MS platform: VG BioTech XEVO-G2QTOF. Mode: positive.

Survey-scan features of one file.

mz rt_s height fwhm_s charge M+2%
169.086 323 1.8e3 12 1 -
485.251 323 9.3e2 8 1 -
1201.454 324 2.6e3 10 1 26
1121.501 324 5.7e2 7 - -
431.227 324 8.7e1 8 - -
1086.447 324 8.3e1 7 - -
1068.482 324 8.2e1 7 - -
1103.477 325 2.0e2 5 - -
1183.447 325 1.1e2 6 - -
548.208 325 7.3e1 7 - -
1085.471 327 1.3e2 6 - -
431.215 327 1.3e2 9 - -
1203.375 327 4.5e1 5 - -
125.095 329 2.3e2 6 - -
123.081 332 3.7e2 6 - -
169.085 343 1.2e3 5 - -
151.075 343 1.8e2 7 - -
441.300 344 1.9e3 3 - -
423.293 344 2.2e2 3 - -
135.119 344 4.2e1 5 - -
131.085 345 6.8e1 4 - -
145.104 345 5.5e1 7 - -
209.128 348 4.2e1 8 - -
169.086 350 1.5e3 7 1 -
567.228 351 1.5e3 7 - -
569.231 352 1.1e2 6 - -
283.173 352 9.1e1 4 - -
123.079 353 2.2e2 4 - -
381.127 353 1.0e2 8 - -
281.156 353 7.0e1 7 - -
263.140 353 5.0e1 5 - -
145.097 353 1.9e1 7 - -
568.229 355 4.2e2 4 - -
125.055 356 3.8e1 6 - -
123.078 362 8.9e1 7 - -
169.084 363 4.0e2 3 - -
123.080 375 7.8e1 4 - -
433.238 386 5.7e1 2 - -
439.283 389 2.5e2 1 - -
157.101 389 5.7e1 2 - -
